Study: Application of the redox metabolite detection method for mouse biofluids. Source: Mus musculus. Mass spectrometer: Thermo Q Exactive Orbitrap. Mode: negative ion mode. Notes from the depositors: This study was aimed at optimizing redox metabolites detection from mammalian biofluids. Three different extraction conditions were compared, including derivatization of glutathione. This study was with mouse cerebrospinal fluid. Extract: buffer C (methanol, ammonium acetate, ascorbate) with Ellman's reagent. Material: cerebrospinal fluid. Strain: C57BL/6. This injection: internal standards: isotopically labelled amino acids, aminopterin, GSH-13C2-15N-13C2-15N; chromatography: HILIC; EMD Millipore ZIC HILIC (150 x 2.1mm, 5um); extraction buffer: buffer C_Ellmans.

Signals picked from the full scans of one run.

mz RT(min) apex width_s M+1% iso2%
163.073 8.84 3.1e5 15 - -
138.986 8.84 2.4e5 4 - -
260.993 8.84 2.2e5 3 - -
229.987 8.84 2.0e5 3 - -
365.993 8.84 1.9e5 4 - -
161.046 8.84 1.7e5 27 - -
276.987 8.84 1.6e5 4 - -
416.947 8.84 1.2e5 4 - -
321.985 8.84 1.2e5 4 - -
364.991 8.84 1.1e5 3 - -
319.048 8.84 8.9e4 4 - -
275.014 8.84 7.7e4 4 - -
350.976 8.84 7.5e4 3 - -
615.183 8.84 7.1e4 9 38 -
332.063 8.84 6.8e4 3 - -
137.036 8.84 6.8e4 30 - -
398.956 8.84 6.5e4 3 - -
102.028 8.84 6.2e4 13 - -
365.975 8.84 6.2e4 6 - -
232.983 8.84 5.3e4 6 - -
362.994 8.84 5.2e4 6 - -
277.995 8.84 4.6e4 4 - -
546.958 8.84 4.4e4 4 - -
137.967 8.84 4.3e4 6 - -
333.050 8.84 4.0e4 15 - -
220.147 8.84 3.6e4 4 - -
347.043 8.84 3.5e4 3 - -
364.078 8.86 5.0e4 6 - -
76.970 8.86 3.0e5 173 - -
278.999 8.86 1.7e5 13 - -
327.034 8.86 1.5e5 9 12 -
116.983 8.86 9.6e4 10 - -
123.902 8.86 9.4e4 38 - -
587.048 8.86 8.5e4 7 47 -
210.034 8.86 7.9e4 18 - -
305.052 8.86 6.7e4 10 - -
407.045 8.86 6.3e4 10 - -
362.078 8.86 6.1e4 12 - -
371.024 8.86 6.0e4 7 - -
228.205 8.86 5.4e4 26 - -
